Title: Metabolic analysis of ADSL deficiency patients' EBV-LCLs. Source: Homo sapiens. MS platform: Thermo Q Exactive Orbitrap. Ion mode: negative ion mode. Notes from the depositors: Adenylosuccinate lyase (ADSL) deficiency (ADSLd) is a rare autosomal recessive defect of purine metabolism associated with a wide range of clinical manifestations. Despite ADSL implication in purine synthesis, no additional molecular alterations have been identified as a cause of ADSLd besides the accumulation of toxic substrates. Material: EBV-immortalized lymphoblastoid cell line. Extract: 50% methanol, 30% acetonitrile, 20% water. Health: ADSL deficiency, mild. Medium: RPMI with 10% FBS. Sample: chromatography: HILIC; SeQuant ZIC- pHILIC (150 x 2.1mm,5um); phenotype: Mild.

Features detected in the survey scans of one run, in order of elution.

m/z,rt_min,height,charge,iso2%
82.030,4.28,8.7e4,-,-
225.077,4.28,6.5e4,-,-
221.800,4.28,5.0e4,-,-
146.052,4.30,1.1e5,-,-
281.112,4.30,9.4e4,-,-
201.113,4.30,7.6e4,-,-
92.026,4.30,7.2e4,-,-
130.082,4.30,7.0e4,-,-
137.001,4.30,5.1e4,-,-
198.077,4.30,4.6e4,-,-
231.024,4.32,2.3e5,-,-
122.033,4.32,1.1e5,-,-
134.865,4.32,9.6e4,-,-
269.103,4.32,6.9e4,-,-
233.103,4.32,4.8e4,-,-
130.073,4.32,4.6e4,-,-
144.030,4.34,4.4e5,-,-
116.929,4.34,3.4e5,-,-
187.072,4.34,3.3e5,-,-
126.020,4.34,2.7e5,-,-
176.002,4.34,1.7e5,-,-
130.083,4.34,5.1e4,-,-
70.030,4.34,4.6e4,-,-
320.011,4.36,2.7e5,-,-
74.025,4.36,2.2e5,-,-
168.028,4.36,2.1e5,-,-
125.900,4.36,2.1e5,-,-
132.092,4.36,4.9e4,-,-
136.040,4.36,4.9e4,-,-
269.140,4.38,4.8e4,-,-
265.147,4.38,4.5e4,-,-
225.796,4.38,4.2e4,-,-
208.020,4.40,8.1e4,-,-
118.005,4.40,6.2e4,-,-
183.139,4.40,5.7e4,-,-
397.989,4.40,5.4e4,-,-
151.076,4.40,5.3e4,-,-
239.093,4.40,5.0e4,-,-
84.046,4.40,4.8e4,-,-
136.863,4.40,4.7e4,-,-
